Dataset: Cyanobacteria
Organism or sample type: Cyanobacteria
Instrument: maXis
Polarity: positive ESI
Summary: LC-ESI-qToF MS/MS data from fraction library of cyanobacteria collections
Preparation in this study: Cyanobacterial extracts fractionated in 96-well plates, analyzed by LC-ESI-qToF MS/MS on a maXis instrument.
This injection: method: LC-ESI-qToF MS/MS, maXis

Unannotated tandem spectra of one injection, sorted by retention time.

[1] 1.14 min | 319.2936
mz <- c(90.1113, 126.1578, 134.9864, 149.9310, 162.9728, 163.9741, 164.9699, 165.9264, 165.9511, 178.9644, 180.9816, 182.9815, 203.9991, 239.1879, 240.9875, 242.9801, 258.9949, 261.0209)
intensity <- c(7, 5, 8, 7, 100, 6, 6, 6, 8, 6, 25, 6, 7, 6, 80, 23, 6, 6)

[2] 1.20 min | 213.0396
mz <- c(97.9926, 98.9809, 106.9993, 107.9998, 116.0058, 117.0004, 121.0713, 134.9784, 137.0007, 137.8662, 137.9967, 146.0069, 147.0095, 161.9971, 176.0088, 177.0086, 193.9309, 194.9870)
intensity <- c(39, 5, 22, 6, 17, 6, 7, 9, 100, 6, 11, 73, 10, 6, 36, 6, 6, 7)

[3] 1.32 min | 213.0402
mz <- c(97.9922, 98.9788, 106.9992, 107.9993, 116.0030, 129.0695, 134.9788, 137.0002, 137.1364, 137.9946, 146.0057, 146.0284, 147.0026, 152.0704, 155.0138, 176.0085, 177.0074, 197.1084)
intensity <- c(18, 5, 14, 5, 15, 6, 6, 100, 5, 5, 62, 6, 14, 5, 10, 30, 9, 6)

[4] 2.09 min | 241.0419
mz <- c(162.9720, 163.0681, 163.1126, 163.1456, 163.9778, 164.9677, 166.9652, 170.0133, 178.0247, 179.0325, 180.9808, 185.0521, 195.1706, 203.9978, 205.8552, 221.9651, 223.1318, 239.1217)
intensity <- c(100, 6, 9, 6, 6, 9, 12, 6, 6, 6, 22, 6, 8, 5, 8, 7, 6, 8)

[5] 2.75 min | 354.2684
mz <- c(123.0780, 127.0773, 141.0379, 150.9600, 163.0667, 163.0845, 203.1062, 214.1195, 219.0690, 233.0279, 234.1046, 237.1593, 256.1391, 270.0925, 291.1982, 320.2334, 352.1459, 352.2100)
intensity <- c(74, 78, 76, 75, 83, 68, 67, 68, 70, 75, 75, 72, 67, 84, 100, 71, 71, 95)

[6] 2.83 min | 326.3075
mz <- c(105.0659, 113.0258, 125.0973, 138.1253, 150.1279, 163.0741, 163.1300, 175.0643, 201.0816, 219.1360, 247.0833, 251.1200, 266.1493, 278.0746, 308.2202, 309.1150, 309.1660, 324.2120)
intensity <- c(25, 31, 20, 42, 19, 16, 27, 18, 22, 22, 100, 25, 19, 21, 44, 17, 19, 47)

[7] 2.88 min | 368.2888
mz <- c(83.9134, 109.1001, 135.0479, 140.1388, 179.1056, 181.0859, 184.1081, 185.1183, 202.1199, 246.1478, 251.1210, 271.0969, 297.1837, 320.0945, 320.1843, 321.1877, 366.1487, 366.2236)
intensity <- c(14, 19, 15, 16, 19, 22, 23, 22, 20, 20, 19, 18, 14, 15, 100, 22, 19, 29)

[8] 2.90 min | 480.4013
mz <- c(173.0783, 191.0417, 217.0941, 239.1431, 241.1037, 261.1168, 267.1213, 268.1208, 334.2324, 368.2091, 378.2254, 387.2324, 437.2311, 453.6683, 462.2700, 464.1693, 465.2608, 477.2011)
intensity <- c(16, 16, 16, 17, 100, 26, 50, 20, 17, 23, 17, 17, 22, 18, 23, 20, 18, 23)

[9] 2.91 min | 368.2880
mz <- c(107.0540, 155.0634, 167.0677, 200.1035, 202.1221, 211.1351, 228.1326, 246.1489, 247.1501, 289.1465, 291.0352, 303.1391, 320.1848, 321.1884, 322.1878, 333.2072, 366.1516, 366.2231)
intensity <- c(11, 10, 11, 8, 16, 8, 9, 42, 12, 12, 9, 8, 100, 29, 9, 11, 8, 25)

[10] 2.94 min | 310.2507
mz <- c(121.0864, 146.0941, 160.1107, 164.1038, 188.0685, 196.1102, 233.0755, 248.1362, 250.1573, 251.1609, 252.1634, 290.1654, 291.1678, 308.1409, 308.1776)
intensity <- c(2, 2, 5, 2, 4, 8, 5, 3, 100, 19, 2, 10, 4, 3, 25)

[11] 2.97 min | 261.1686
mz <- c(96.0405, 98.9743, 127.0639, 131.0421, 144.0508, 149.0519, 158.1215, 161.1285, 169.0338, 171.9831, 177.0860, 181.0163, 183.1347, 185.1132, 209.0856, 217.1176, 219.0955, 233.1123)
intensity <- c(41, 45, 45, 42, 59, 41, 37, 42, 38, 56, 41, 40, 59, 46, 45, 39, 53, 100)

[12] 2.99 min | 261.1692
mz <- c(73.9125, 79.0299, 119.0514, 125.0112, 129.0704, 170.0625, 183.1080, 183.1375, 184.0653, 185.0818, 185.1149, 189.1240, 211.1394, 233.1131, 234.1173, 236.1307, 259.1254, 259.1642)
intensity <- c(23, 24, 24, 25, 33, 38, 25, 88, 27, 40, 28, 30, 26, 100, 42, 23, 38, 38)

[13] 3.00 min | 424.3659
mz <- c(105.0690, 121.0648, 135.0775, 140.1040, 158.1180, 172.1325, 175.1107, 216.1248, 260.1582, 261.1101, 337.1612, 374.1913, 394.2603, 406.2561, 407.2634, 408.2746, 422.2100, 422.2403)
intensity <- c(41, 46, 50, 42, 70, 48, 35, 33, 32, 43, 36, 33, 100, 42, 30, 78, 30, 62)

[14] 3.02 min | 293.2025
mz <- c(133.0984, 145.0816, 160.1339, 163.0742, 167.1071, 173.1253, 190.9151, 206.0834, 211.1330, 219.1019, 231.1381, 234.1896, 263.1322, 275.1678, 276.2286, 278.2486, 291.1534, 291.1868)
intensity <- c(56, 38, 67, 50, 78, 57, 41, 45, 80, 43, 37, 50, 56, 52, 62, 87, 100, 64)

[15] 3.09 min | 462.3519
mz <- c(109.0992, 158.1163, 161.0968, 179.0661, 195.0368, 211.1475, 241.0976, 251.1251, 283.2086, 374.1924, 384.1293, 412.2114, 412.2819, 430.2910, 444.2403, 445.2367, 460.2126, 460.2444)
intensity <- c(26, 23, 26, 37, 23, 32, 35, 24, 28, 48, 25, 24, 100, 62, 36, 29, 25, 42)

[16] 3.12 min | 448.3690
mz <- c(81.9182, 145.0673, 153.0872, 163.1098, 215.1456, 220.1334, 227.0817, 239.1276, 251.1248, 255.1081, 346.1971, 371.2263, 413.2148, 419.2917, 430.2617, 433.2628, 445.2446, 446.2122)
intensity <- c(53, 51, 82, 50, 50, 67, 50, 56, 62, 63, 74, 55, 52, 60, 62, 60, 100, 72)

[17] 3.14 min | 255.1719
mz <- c(80.9431, 100.0729, 116.0522, 135.1126, 148.0304, 155.0925, 157.0436, 167.0730, 174.0666, 175.0052, 178.9427, 186.0657, 199.1088, 226.0632, 237.0978, 242.0979, 244.8794, 253.1161)
intensity <- c(19, 48, 100, 20, 21, 22, 19, 20, 23, 20, 40, 21, 21, 21, 32, 33, 21, 61)

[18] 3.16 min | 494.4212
mz <- c(116.0480, 227.1221, 239.1061, 245.0882, 282.1291, 294.1693, 296.1436, 327.1676, 338.1914, 377.1950, 392.2389, 397.1953, 400.2163, 450.5075, 475.3108, 477.2989, 491.2314, 492.2868)
intensity <- c(41, 100, 43, 53, 60, 45, 60, 72, 65, 47, 57, 45, 71, 39, 47, 42, 45, 61)

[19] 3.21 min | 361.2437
mz <- c(121.1010, 129.0725, 134.0943, 136.0881, 144.1053, 181.0497, 189.0854, 227.1184, 271.1283, 282.1179, 291.1944, 299.1743, 302.1364, 302.6713, 314.6699, 315.1263, 359.1813, 359.2199)
intensity <- c(45, 43, 41, 78, 42, 41, 64, 57, 41, 43, 59, 41, 61, 49, 41, 60, 96, 100)

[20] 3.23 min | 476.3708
mz <- c(164.0720, 230.1237, 240.1382, 265.1474, 313.1119, 360.1393, 374.1946, 375.1982, 385.6833, 399.2166, 402.2403, 404.2743, 422.6931, 426.2292, 433.2071, 448.2613, 473.2834, 474.2565)
intensity <- c(48, 57, 54, 50, 59, 53, 100, 51, 47, 97, 48, 49, 47, 77, 48, 57, 65, 68)

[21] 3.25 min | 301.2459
mz <- c(105.0702, 127.1143, 161.0971, 165.0499, 173.1151, 194.0851, 195.1178, 197.1550, 211.0634, 214.1589, 225.1250, 231.0818, 233.1079, 246.1020, 256.1706, 257.1535, 273.1033, 299.1607)
intensity <- c(56, 76, 65, 64, 79, 59, 88, 61, 71, 91, 71, 100, 84, 59, 63, 78, 61, 97)

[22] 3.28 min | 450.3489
mz <- c(137.0279, 143.0849, 211.1522, 219.0957, 220.1262, 242.1099, 249.1064, 294.2047, 297.1270, 317.1772, 351.6777, 388.2343, 390.1204, 406.0974, 435.1864, 447.2472, 448.1122, 448.2670)
intensity <- c(9, 13, 10, 14, 10, 9, 12, 11, 11, 10, 11, 16, 10, 9, 11, 15, 11, 100)

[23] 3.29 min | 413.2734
mz <- c(156.1186, 158.1156, 209.1173, 223.0911, 253.1047, 270.1675, 280.1365, 299.1050, 300.1257, 304.1173, 309.1302, 335.2048, 347.2062, 394.2576, 410.2538, 411.1572, 411.2353, 411.3014)
intensity <- c(76, 100, 85, 82, 84, 72, 80, 79, 71, 71, 90, 85, 91, 78, 67, 73, 72, 67)

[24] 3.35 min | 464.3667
mz <- c(204.9766, 245.1132, 280.1494, 280.2619, 282.1306, 334.1662, 366.1862, 367.1865, 375.0762, 375.2004, 422.2835, 423.1402, 446.2493, 447.2519, 449.2751, 450.3191, 462.2457, 462.2881)
intensity <- c(17, 21, 17, 17, 50, 17, 100, 21, 16, 18, 23, 15, 33, 15, 16, 19, 39, 30)

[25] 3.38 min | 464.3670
mz <- c(109.0980, 155.0585, 238.0798, 252.1861, 265.1020, 280.1515, 282.1301, 314.6703, 330.1086, 334.1573, 354.1836, 366.1885, 383.2095, 404.2020, 417.2935, 446.2494, 450.3190, 462.2444)
intensity <- c(26, 20, 18, 16, 19, 31, 19, 18, 17, 20, 18, 100, 17, 18, 17, 43, 18, 33)

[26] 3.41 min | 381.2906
mz <- c(101.0980, 127.1131, 140.1053, 153.0996, 162.0974, 168.0236, 172.1313, 199.0764, 215.1515, 229.0291, 269.1088, 297.1176, 300.0185, 305.1352, 323.1994, 379.1988, 379.2300, 379.2568)
intensity <- c(19, 21, 29, 23, 23, 21, 21, 19, 21, 22, 19, 19, 20, 100, 30, 36, 45, 35)

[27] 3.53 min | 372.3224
mz <- c(123.1177, 136.1135, 169.1450, 175.0843, 187.1084, 206.0293, 234.2233, 241.1600, 251.1127, 252.1133, 268.1760, 293.2083, 302.1525, 305.1416, 307.2100, 327.1468, 331.2739, 370.2301)
intensity <- c(48, 53, 47, 46, 47, 47, 100, 57, 48, 58, 50, 64, 50, 44, 51, 48, 47, 63)

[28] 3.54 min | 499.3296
mz <- c(135.1150, 197.1214, 209.1466, 215.0856, 223.0968, 258.9974, 261.1091, 281.0913, 291.1370, 294.2147, 297.1900, 299.1183, 309.1349, 358.1593, 395.1760, 396.3074, 454.3213, 497.2885)
intensity <- c(34, 44, 35, 52, 68, 39, 34, 49, 38, 39, 35, 36, 100, 39, 72, 34, 43, 44)

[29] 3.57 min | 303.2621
mz <- c(115.0555, 140.0423, 144.9931, 157.0323, 175.0738, 200.1167, 219.1780, 223.1145, 228.1116, 241.1068, 245.1477, 245.1849, 257.1114, 265.1992, 273.2182, 284.1675, 301.1430, 301.1742)
intensity <- c(49, 46, 47, 47, 48, 45, 47, 46, 58, 44, 82, 52, 44, 50, 50, 47, 54, 100)

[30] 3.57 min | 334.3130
mz <- c(93.0644, 107.0478, 131.0471, 133.0320, 155.1081, 166.1330, 176.0599, 178.0937, 179.9640, 192.1822, 200.1617, 237.1255, 241.1662, 254.1111, 257.9780, 273.1905, 306.1680, 332.1861)
intensity <- c(43, 49, 42, 45, 73, 54, 45, 46, 44, 46, 47, 50, 46, 47, 93, 70, 45, 100)

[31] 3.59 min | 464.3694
mz <- c(204.1377, 232.1334, 280.1513, 282.1311, 294.1648, 354.1900, 374.2294, 376.2103, 394.1856, 418.2566, 444.2718, 446.2534, 462.2829)
intensity <- c(4, 3, 4, 3, 4, 4, 5, 2, 2, 3, 4, 6, 100)

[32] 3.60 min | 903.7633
mz <- c(376.2076, 414.2250, 446.2491, 462.2820, 463.2874, 464.2623, 465.2646, 466.2672)
intensity <- c(4, 3, 4, 19, 5, 100, 24, 3)

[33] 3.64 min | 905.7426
mz <- c(376.2083, 414.2220, 446.2495, 462.2824, 463.2839, 464.2620, 465.2646, 466.2676)
intensity <- c(4, 3, 4, 13, 4, 100, 23, 5)

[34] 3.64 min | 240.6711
mz <- c(97.0338, 109.1005, 122.9764, 125.0485, 131.0858, 135.0479, 150.9478, 162.0543, 162.9742, 164.9723, 165.0907, 176.0678, 180.9816, 182.0539, 218.1157, 221.1563, 238.1271, 239.1388)
intensity <- c(6, 7, 6, 8, 6, 7, 7, 7, 100, 8, 6, 6, 11, 7, 6, 10, 8, 9)

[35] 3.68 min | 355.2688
mz <- c(121.1017, 125.0216, 126.9583, 131.0857, 153.0861, 157.1005, 163.1123, 169.0912, 174.1059, 175.0578, 193.1045, 195.0967, 197.0966, 221.1324, 235.1031, 256.1707, 268.1269, 274.0837)
intensity <- c(82, 59, 55, 58, 67, 53, 55, 60, 54, 54, 100, 68, 91, 58, 53, 60, 54, 58)

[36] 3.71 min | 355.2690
mz <- c(113.0174, 121.1055, 122.0469, 123.0757, 131.0858, 131.8479, 160.1271, 188.9844, 191.0747, 205.1247, 222.0420, 245.1941, 248.1404, 271.1792, 277.1158, 295.1686, 311.1956, 353.1736)
intensity <- c(29, 31, 29, 29, 29, 28, 31, 28, 29, 29, 29, 29, 32, 30, 34, 100, 42, 62)

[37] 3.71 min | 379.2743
mz <- c(97.0622, 107.0876, 117.0879, 141.1063, 165.0727, 173.0966, 175.1448, 181.0992, 183.0783, 186.1309, 234.9700, 248.1352, 258.0919, 293.0177, 321.1472, 326.1074, 371.1433, 377.2272)
intensity <- c(26, 26, 26, 26, 28, 38, 27, 32, 29, 32, 27, 27, 26, 27, 46, 31, 30, 100)

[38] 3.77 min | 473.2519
mz <- c(105.0722, 149.0215, 156.0986, 193.0483, 320.1730, 341.0559, 356.2114, 367.6826, 374.2292, 375.1535, 385.0882, 386.0900, 403.1037, 415.6896, 429.1182, 432.7229, 458.2885, 471.2398)
intensity <- c(19, 46, 19, 44, 20, 26, 23, 22, 100, 21, 38, 27, 35, 19, 19, 22, 60, 32)

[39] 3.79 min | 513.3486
mz <- c(105.0721, 167.0884, 178.0936, 189.0828, 224.1463, 238.1193, 239.0968, 281.1161, 299.1078, 299.1606, 313.1265, 354.2268, 398.6996, 399.0494, 413.7721, 437.2414, 511.2621, 511.3283)
intensity <- c(68, 67, 76, 69, 69, 71, 76, 81, 96, 100, 78, 74, 89, 81, 89, 87, 96, 87)

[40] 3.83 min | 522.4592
mz <- c(109.0999, 159.1062, 168.1085, 263.0965, 263.1385, 306.1675, 318.2133, 339.1577, 381.1314, 415.1390, 417.1628, 434.2847, 451.1153, 456.8096, 472.3060, 476.3453, 479.3207, 492.3230)
intensity <- c(61, 72, 63, 77, 62, 65, 62, 67, 66, 71, 71, 100, 62, 65, 67, 63, 66, 95)

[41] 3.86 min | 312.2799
mz <- c(93.0740, 134.0114, 148.1248, 149.0004, 151.1372, 164.1430, 173.1318, 178.1546, 179.0642, 199.0108, 229.1988, 249.1500, 261.0381, 273.0387, 275.1964, 276.1985, 282.0486, 294.1948)
intensity <- c(19, 19, 22, 20, 27, 83, 28, 19, 20, 48, 19, 20, 21, 49, 50, 32, 100, 50)

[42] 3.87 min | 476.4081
mz <- c(204.1386, 232.1322, 291.1656, 294.1666, 296.1485, 308.1826, 330.1996, 368.2069, 374.2313, 375.2329, 428.2434, 432.2750, 433.2703, 446.2436, 458.2839, 459.2930, 460.2645, 461.2632)
intensity <- c(41, 39, 81, 32, 36, 35, 27, 38, 100, 25, 32, 52, 29, 24, 61, 24, 41, 31)

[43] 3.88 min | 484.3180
mz <- c(135.1124, 149.0246, 152.1037, 193.1181, 270.1017, 302.1950, 324.1736, 359.0744, 371.0319, 390.2622, 404.2771, 405.2303, 435.0845, 435.3959, 436.3061, 437.3052, 473.7124, 481.2769)
intensity <- c(14, 14, 12, 13, 12, 13, 22, 12, 13, 22, 19, 14, 13, 13, 100, 42, 12, 14)

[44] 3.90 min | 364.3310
mz <- c(93.0690, 121.1001, 129.0706, 140.1059, 158.1166, 189.1226, 190.1334, 205.1192, 223.1359, 245.2337, 266.1808, 268.1535, 282.1628, 334.1385, 344.2232, 346.2367, 349.2321, 362.2321)
intensity <- c(13, 13, 11, 67, 100, 28, 10, 13, 10, 8, 18, 13, 10, 9, 9, 10, 11, 22)

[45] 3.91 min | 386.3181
mz <- c(109.1033, 127.1126, 134.0893, 140.0511, 161.0293, 186.8994, 195.0863, 209.1279, 211.1067, 214.9872, 269.1601, 308.9748, 328.6699, 341.2786, 343.1915, 366.2247, 368.2176, 384.2218)
intensity <- c(84, 90, 73, 71, 70, 71, 81, 71, 71, 83, 71, 100, 74, 71, 77, 75, 87, 90)

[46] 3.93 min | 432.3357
mz <- c(178.0839, 195.1012, 250.1006, 270.0729, 278.1359, 291.1496, 293.1336, 320.1499, 322.1645, 355.1862, 364.2511, 385.0874, 390.2615, 400.2211, 411.3417, 415.2295, 430.1194, 430.2553)
intensity <- c(14, 15, 14, 12, 15, 16, 21, 14, 21, 19, 15, 16, 36, 14, 12, 15, 14, 100)

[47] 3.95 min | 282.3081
mz <- c(115.0165, 126.1251, 127.1116, 129.1105, 144.1382, 153.0719, 170.0643, 173.1273, 187.0870, 187.1197, 188.0491, 194.0924, 198.0996, 234.1522, 262.2525, 279.0103, 280.1583, 280.2647)
intensity <- c(18, 28, 57, 18, 80, 19, 21, 23, 18, 32, 21, 18, 18, 20, 31, 23, 18, 100)

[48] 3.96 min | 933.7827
mz <- c(252.1175, 294.1696, 324.1743, 338.1936, 350.1896, 376.2119, 378.2144, 428.2450, 446.2515, 460.2705, 461.2704, 476.2984, 477.3005, 478.2792, 479.2820, 480.2805, 484.2076, 486.2028)
intensity <- c(2, 2, 4, 3, 3, 5, 3, 4, 3, 6, 4, 34, 14, 100, 35, 4, 17, 2)

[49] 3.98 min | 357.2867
mz <- c(95.0478, 95.0885, 109.1055, 175.9979, 194.0780, 226.1545, 239.1738, 242.1048, 263.1176, 267.1635, 277.2241, 279.1858, 299.2007, 311.1865, 312.2054, 345.1929, 355.1867, 355.2610)
intensity <- c(26, 30, 34, 27, 28, 30, 27, 27, 30, 31, 27, 39, 53, 27, 30, 30, 100, 48)

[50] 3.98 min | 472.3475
mz <- c(138.0934, 155.0896, 173.1347, 201.0425, 210.1130, 243.0595, 254.1696, 255.1127, 330.1641, 343.1881, 356.2086, 374.2307, 379.2668, 392.2414, 393.2395, 432.2624, 458.2841, 469.2328)
intensity <- c(48, 48, 55, 48, 80, 49, 64, 55, 49, 48, 46, 98, 46, 100, 54, 56, 93, 55)

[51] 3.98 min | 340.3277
mz <- c(91.0570, 105.0703, 114.0910, 124.1158, 140.1121, 141.0746, 153.0893, 179.0684, 184.1319, 202.1433, 206.0678, 223.1509, 239.0717, 248.0770, 258.1125, 269.1239, 308.2226, 309.2250)
intensity <- c(13, 13, 41, 14, 12, 13, 35, 11, 40, 22, 13, 11, 12, 12, 11, 11, 100, 21)

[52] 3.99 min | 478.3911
mz <- c(122.0545, 207.0397, 241.1083, 280.1550, 296.1444, 308.1780, 315.1264, 368.1982, 374.2307, 403.2389, 411.1254, 432.2654, 433.2695, 436.3066, 458.2916, 460.2646, 476.1940, 476.2970)
intensity <- c(4, 5, 4, 4, 9, 3, 4, 6, 12, 5, 4, 4, 6, 15, 4, 4, 4, 100)

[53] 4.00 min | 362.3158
mz <- c(108.0023, 109.1282, 134.8224, 135.0813, 140.1071, 141.1074, 149.0551, 155.0892, 158.1175, 204.0555, 217.0569, 221.1383, 230.1246, 233.0743, 248.0984, 283.1359, 289.1771, 360.2110)
intensity <- c(29, 23, 25, 24, 100, 30, 22, 24, 40, 25, 25, 23, 22, 23, 26, 23, 30, 53)

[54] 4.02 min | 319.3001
mz <- c(101.1209, 162.9718, 163.9760, 177.0908, 178.0948, 180.9821, 187.1526, 213.1271, 217.0812, 217.1935, 232.1058, 240.9889, 242.9850, 253.2152, 301.2094, 306.1821, 317.1356, 317.2051)
intensity <- c(15, 70, 17, 95, 21, 33, 15, 14, 32, 16, 14, 30, 17, 18, 34, 14, 100, 35)

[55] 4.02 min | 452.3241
mz <- c(140.1038, 159.0796, 249.1178, 328.1841, 364.2498, 372.2218, 377.2153, 382.2603, 390.2584, 404.2802, 408.2732, 409.1863, 410.2917, 413.3188, 419.2589, 436.3044, 438.2828, 450.3189)
intensity <- c(83, 46, 44, 56, 100, 48, 70, 70, 60, 57, 70, 47, 48, 45, 62, 47, 56, 66)

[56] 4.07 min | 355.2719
mz <- c(103.0767, 105.0692, 132.1577, 142.0950, 161.1321, 175.0722, 185.1072, 249.2314, 259.1313, 294.1712, 296.1644, 297.1400, 298.1438, 299.2375, 301.2132, 324.1718, 338.7927, 353.2667)
intensity <- c(96, 40, 35, 36, 41, 40, 35, 35, 37, 39, 39, 43, 55, 40, 35, 45, 38, 100)

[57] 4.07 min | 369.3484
mz <- c(98.0306, 170.0169, 181.1754, 199.0691, 205.0888, 212.0841, 213.0386, 224.1744, 253.1882, 254.1810, 262.0595, 268.2259, 289.2192, 293.2100, 295.1872, 339.2360, 351.2513, 367.2438)
intensity <- c(45, 58, 50, 51, 49, 48, 45, 46, 80, 91, 55, 78, 54, 65, 57, 47, 46, 100)

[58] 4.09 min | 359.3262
mz <- c(109.0998, 123.0767, 133.0007, 155.1029, 173.1362, 185.0934, 215.1085, 235.0347, 268.2352, 279.1840, 297.2231, 299.1960, 308.1109, 319.1164, 325.1740, 334.2472, 341.2087, 357.2008)
intensity <- c(8, 7, 6, 7, 5, 7, 6, 6, 5, 8, 5, 8, 6, 6, 7, 5, 6, 100)

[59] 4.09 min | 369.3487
mz <- c(98.0331, 193.1387, 210.1436, 223.0898, 233.1501, 247.1644, 254.1965, 270.1158, 283.1896, 291.1952, 293.2090, 295.1871, 331.7669, 345.1955, 348.1151, 351.2522, 352.2504, 367.2458)
intensity <- c(23, 25, 29, 30, 46, 24, 40, 24, 78, 24, 39, 100, 26, 25, 27, 90, 38, 31)

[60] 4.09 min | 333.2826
mz <- c(105.0677, 135.0771, 143.0850, 149.0940, 157.1001, 158.1090, 173.1325, 193.0834, 196.1181, 197.1336, 199.1133, 207.1131, 211.1451, 212.1532, 240.1478, 255.1734, 295.1340, 331.1875)
intensity <- c(58, 61, 38, 38, 97, 43, 39, 40, 41, 97, 44, 40, 38, 39, 35, 100, 32, 38)
